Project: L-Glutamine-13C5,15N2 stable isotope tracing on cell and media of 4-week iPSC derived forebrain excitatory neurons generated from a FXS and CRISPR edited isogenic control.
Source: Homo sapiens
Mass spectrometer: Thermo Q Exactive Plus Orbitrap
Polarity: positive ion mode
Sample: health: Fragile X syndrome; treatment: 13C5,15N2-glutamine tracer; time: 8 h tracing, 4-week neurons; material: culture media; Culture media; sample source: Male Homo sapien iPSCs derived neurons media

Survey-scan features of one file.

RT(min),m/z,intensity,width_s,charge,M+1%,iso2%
4.89,253.122,1.7e5,21,-,-,-
4.89,330.080,1.3e5,22,-,-,-
4.89,250.080,9.7e4,10,-,-,-
4.89,162.076,8.6e4,29,-,-,-
4.89,269.080,8.2e4,19,-,-,-
4.89,833.240,8.1e4,17,-,-,-
4.89,212.106,8.0e4,17,-,-,-
4.89,709.514,6.5e4,10,-,-,-
4.89,182.104,6.3e4,10,-,-,-
4.91,228.098,3.5e5,16,-,-,-
4.91,332.065,2.5e5,30,-,-,-
4.91,532.253,8.8e4,13,-,-,-
4.91,123.092,8.7e4,19,-,-,-
4.91,128.144,7.1e4,24,-,-,-
4.91,100.022,6.3e4,9,-,-,-
4.94,404.185,8.0e5,13,1,22,-
4.94,214.065,4.0e5,29,-,-,-
4.94,372.319,1.6e5,167,-,-,-
4.94,330.039,1.2e5,13,-,-,-
4.94,113.048,9.9e4,20,-,-,-
4.94,115.095,7.2e4,16,-,-,-
4.94,268.177,7.1e4,13,-,-,-
4.94,127.062,6.6e4,10,-,-,-
4.94,907.258,6.1e4,14,-,-,-
4.96,455.188,1.6e5,10,-,-,-
4.96,183.088,1.3e5,17,-,-,-
4.96,161.082,7.9e4,11,-,-,-
4.96,220.069,7.2e4,9,-,-,-
4.96,488.178,6.2e4,6,-,-,-
4.98,283.070,4.2e5,14,-,-,-
4.98,472.176,1.9e5,20,-,-,-
4.98,113.054,1.9e5,17,-,-,-
4.98,298.154,1.3e5,16,-,-,-
4.98,299.044,1.2e5,14,-,-,-
4.98,482.196,1.2e5,11,-,-,-
4.98,167.154,7.3e4,9,-,-,-
4.98,191.180,6.6e4,11,-,-,-
4.98,134.081,5.7e4,10,-,-,-
4.98,245.136,5.4e4,13,-,-,-
5.01,194.118,3.2e5,64,-,-,-
